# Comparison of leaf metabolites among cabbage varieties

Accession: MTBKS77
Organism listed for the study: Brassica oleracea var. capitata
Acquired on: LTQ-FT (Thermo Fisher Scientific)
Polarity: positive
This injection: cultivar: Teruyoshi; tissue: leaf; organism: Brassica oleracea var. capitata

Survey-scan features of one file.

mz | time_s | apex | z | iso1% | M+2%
663.453 | 2880 | 1.2e4 | - | - | -
1497.875 | 2880 | 1.1e4 | - | - | -
1495.797 | 2882 | 1.8e4 | - | - | -
897.627 | 2882 | 1.6e4 | - | - | -
266.232 | 2883 | 2.0e4 | - | - | -
727.348 | 2883 | 1.5e4 | - | - | -
1139.695 | 2883 | 8.8e3 | - | - | -
554.155 | 2883 | 6.3e3 | - | - | -
309.997 | 2885 | 2.6e4 | - | - | -
379.044 | 2885 | 1.3e4 | - | - | -
609.315 | 2885 | 6.7e3 | - | - | -
377.047 | 2887 | 1.2e4 | - | - | -
308.000 | 2889 | 3.3e4 | - | - | -
760.594 | 2889 | 1.5e4 | - | - | -
378.018 | 2889 | 1.4e4 | - | - | -
376.021 | 2889 | 1.4e4 | - | - | -
710.473 | 2889 | 6.6e3 | - | - | -
541.281 | 2891 | 3.5e4 | - | - | -
727.380 | 2891 | 1.3e4 | - | - | -
1123.793 | 2891 | 8.2e3 | - | - | -
717.587 | 2892 | 9.9e3 | - | - | -
1103.736 | 2892 | 5.6e3 | - | - | -
609.238 | 2894 | 1.3e4 | - | - | -
1140.576 | 2894 | 1.2e4 | - | - | -
719.578 | 2894 | 7.0e3 | - | - | -
1124.721 | 2896 | 3.3e4 | - | - | -
249.206 | 2896 | 1.6e4 | - | - | -
696.468 | 2896 | 8.8e3 | - | - | -
703.212 | 2898 | 1.0e4 | - | - | -
382.020 | 2898 | 4.1e3 | - | - | -
1118.764 | 2900 | 8.7e3 | - | - | -
726.344 | 2901 | 3.3e4 | - | - | -
811.401 | 2901 | 2.3e4 | - | - | -
1101.614 | 2901 | 1.3e4 | - | - | -
716.510 | 2901 | 9.4e3 | - | - | -
1139.729 | 2901 | 7.0e3 | - | - | -
380.038 | 2903 | 2.5e4 | - | - | -
1121.732 | 2903 | 1.1e4 | - | - | -
1118.795 | 2903 | 7.7e3 | - | - | -
1325.845 | 2905 | 2.7e4 | - | - | -
1121.640 | 2905 | 9.4e3 | - | - | -
391.284 | 2905 | 7.8e3 | - | - | -
1102.638 | 2907 | 8.1e3 | - | - | -
1168.196 | 2909 | 1.3e4 | 2 | 120 | -
716.597 | 2911 | 1.9e4 | 1 | 48 | -
1101.766 | 2911 | 9.6e3 | - | - | -
540.598 | 2911 | 8.4e3 | - | - | -
1102.616 | 2911 | 7.4e3 | - | - | -
376.022 | 2912 | 1.7e4 | - | - | -
727.394 | 2912 | 7.6e3 | - | - | -
727.348 | 2912 | 6.5e3 | - | - | -
1324.841 | 2914 | 2.8e4 | - | - | -
382.029 | 2914 | 2.8e4 | - | - | -
266.232 | 2914 | 2.0e4 | - | - | -
717.537 | 2914 | 1.9e4 | 1 | 35 | -
738.549 | 2916 | 2.7e4 | - | - | -
1432.127 | 2916 | 2.4e4 | 1 | 88 | 55
732.481 | 2916 | 1.1e4 | - | - | -
1102.768 | 2916 | 6.7e3 | - | - | -
776.232 | 2918 | 1.5e4 | - | - | -
703.212 | 2918 | 1.0e4 | - | - | -
1141.581 | 2920 | 1.1e4 | - | - | -
311.994 | 2920 | 1.0e4 | - | - | -
811.875 | 2920 | 8.1e3 | - | - | -
308.000 | 2921 | 3.7e4 | - | - | -
327.271 | 2921 | 2.7e4 | - | - | -
376.021 | 2921 | 1.9e4 | - | - | -
378.018 | 2921 | 1.4e4 | - | - | -
235.174 | 2921 | 1.2e4 | - | - | -
981.975 | 2921 | 1.1e4 | - | - | -
1124.538 | 2921 | 1.1e4 | - | - | -
540.622 | 2921 | 7.6e3 | - | - | -
609.270 | 2923 | 3.6e4 | - | - | -
309.997 | 2923 | 2.8e4 | - | - | -
1104.703 | 2923 | 1.8e4 | - | - | -
1043.655 | 2923 | 1.3e4 | - | - | -
223.516 | 2923 | 7.8e3 | - | - | -
1119.767 | 2923 | 7.5e3 | - | - | -
818.914 | 2925 | 1.4e4 | - | - | -
235.185 | 2925 | 1.3e4 | - | - | -
740.521 | 2925 | 8.2e3 | - | - | -
897.627 | 2927 | 1.3e4 | 1 | 72 | -
592.405 | 2927 | 1.2e4 | - | - | -
628.171 | 2927 | 1.0e4 | - | - | -
540.592 | 2927 | 8.9e3 | - | - | -
611.260 | 2929 | 7.7e3 | - | - | -
1271.728 | 2930 | 1.2e4 | - | - | -
311.995 | 2930 | 8.1e3 | - | - | -
376.022 | 2932 | 1.9e4 | - | - | -
235.165 | 2934 | 2.6e4 | - | - | -
1101.634 | 2934 | 1.3e4 | - | - | -
266.232 | 2936 | 1.9e4 | - | - | -
497.111 | 2936 | 9.4e3 | - | - | -
777.233 | 2937 | 8.1e3 | - | - | -
463.131 | 2939 | 1.4e4 | - | - | -
379.047 | 2939 | 7.2e3 | - | - | -
1125.608 | 2943 | 1.5e4 | - | - | -
1127.692 | 2943 | 1.1e4 | - | - | -
732.480 | 2943 | 9.7e3 | - | - | -
1122.642 | 2943 | 8.8e3 | - | - | -
377.050 | 2944 | 5.4e3 | - | - | -
1124.721 | 2946 | 3.7e4 | - | - | -
235.165 | 2946 | 2.6e4 | - | - | -
782.571 | 2946 | 1.8e4 | - | - | -
716.584 | 2946 | 1.4e4 | - | - | -
249.206 | 2946 | 1.1e4 | - | - | -
721.446 | 2946 | 8.5e3 | - | - | -
1139.732 | 2946 | 6.9e3 | - | - | -
309.997 | 2948 | 2.7e4 | - | - | -
981.974 | 2948 | 9.0e3 | - | - | -
1140.570 | 2950 | 1.1e4 | - | - | -
1200.763 | 2951 | 1.0e4 | - | - | -
608.392 | 2951 | 9.9e3 | - | - | -
1102.618 | 2951 | 8.1e3 | - | - | -
469.335 | 2951 | 5.8e3 | - | - | -
1121.641 | 2953 | 1.2e4 | - | - | -
1121.734 | 2953 | 8.9e3 | - | - | -
611.168 | 2953 | 7.6e3 | - | - | -
235.165 | 2955 | 3.1e4 | - | - | -
1272.731 | 2955 | 1.1e4 | - | - | -
628.173 | 2955 | 9.3e3 | - | - | -
327.271 | 2956 | 3.3e4 | - | - | -
308.000 | 2956 | 3.3e4 | - | - | -
309.997 | 2956 | 2.9e4 | - | - | -
541.281 | 2956 | 2.2e4 | - | - | -
810.454 | 2956 | 7.4e3 | - | - | -
640.285 | 2956 | 6.4e3 | - | - | -
223.520 | 2958 | 1.1e4 | - | - | -
608.268 | 2960 | 9.7e3 | - | - | -
1125.725 | 2962 | 1.6e4 | - | - | -
727.380 | 2962 | 1.4e4 | - | - | -
695.465 | 2962 | 1.1e4 | - | - | -
680.480 | 2962 | 7.6e3 | - | - | -
379.047 | 2965 | 8.1e3 | - | - | -
540.593 | 2965 | 6.7e3 | 3 | 107 | -
1218.776 | 2967 | 2.2e4 | - | - | -
732.481 | 2967 | 7.8e3 | - | - | -
425.214 | 2969 | 1.9e4 | - | - | -
727.395 | 2969 | 9.9e3 | - | - | -
308.000 | 2971 | 3.1e4 | - | - | -
643.587 | 2971 | 1.2e4 | - | - | -
420.259 | 2971 | 1.1e4 | - | - | -
235.161 | 2971 | 6.3e3 | - | - | -
266.232 | 2972 | 2.0e4 | - | - | -
378.018 | 2972 | 1.5e4 | - | - | -
1123.791 | 2972 | 8.5e3 | - | - | -
1119.766 | 2972 | 7.5e3 | - | - | -
850.252 | 2976 | 1.3e4 | - | - | -
705.449 | 2977 | 1.0e4 | - | - | -
308.000 | 2979 | 3.1e4 | - | - | -
810.454 | 2979 | 7.2e3 | - | - | -
235.165 | 2981 | 2.9e4 | - | - | -
1140.698 | 2981 | 9.5e3 | - | - | -
470.357 | 2983 | 1.4e4 | - | - | -
377.046 | 2983 | 1.3e4 | - | - | -
740.522 | 2983 | 1.1e4 | - | - | -
981.976 | 2983 | 1.0e4 | - | - | -
327.271 | 2984 | 2.1e4 | - | - | -
380.040 | 2984 | 2.1e4 | - | - | -
740.488 | 2984 | 1.3e4 | - | - | -
1121.732 | 2984 | 1.2e4 | - | - | -
430.371 | 2988 | 1.4e4 | - | - | -
1201.772 | 2988 | 1.3e4 | - | - | -
1184.669 | 2989 | 1.7e4 | - | - | -
1101.767 | 2989 | 1.1e4 | - | - | -
1122.541 | 2989 | 1.0e4 | - | - | -
780.591 | 2989 | 7.6e3 | - | - | -
764.515 | 2993 | 3.2e4 | - | - | -
764.492 | 2993 | 2.9e4 | 1 | 57 | -
1142.660 | 2993 | 2.0e4 | - | - | -
864.583 | 2993 | 1.0e4 | - | - | -
585.430 | 2993 | 9.9e3 | - | - | -
585.441 | 2993 | 8.3e3 | - | - | -
1355.779 | 2995 | 2.7e4 | 1 | 104 | 50
223.517 | 2995 | 1.1e4 | - | - | -
1124.802 | 2996 | 7.2e3 | - | - | -
382.039 | 2996 | 6.8e3 | - | - | -
781.541 | 2998 | 1.8e4 | - | - | -
785.460 | 2998 | 1.6e4 | - | - | -
1104.705 | 2998 | 1.1e4 | - | - | -
585.471 | 2998 | 1.1e4 | - | - | -
764.567 | 2998 | 8.7e3 | - | - | -
495.114 | 3000 | 3.1e4 | - | - | -
817.557 | 3000 | 1.4e4 | - | - | -
1118.792 | 3000 | 7.2e3 | - | - | -
309.997 | 3002 | 2.9e4 | - | - | -
1183.665 | 3002 | 2.0e4 | 2 | 155 | -
556.442 | 3002 | 1.3e4 | - | - | -
770.490 | 3003 | 2.9e4 | - | - | -
1219.780 | 3003 | 2.0e4 | - | - | -
765.519 | 3003 | 1.6e4 | - | - | -
551.853 | 3003 | 1.5e4 | - | - | -
608.267 | 3003 | 1.4e4 | - | - | -
727.348 | 3003 | 1.4e4 | - | - | -
377.046 | 3003 | 1.3e4 | - | - | -
810.939 | 3003 | 1.2e4 | - | - | -
237.187 | 3003 | 8.0e3 | - | - | -
765.571 | 3003 | 7.5e3 | - | - | -
266.232 | 3005 | 1.7e4 | - | - | -
769.471 | 3005 | 1.1e4 | - | - | -
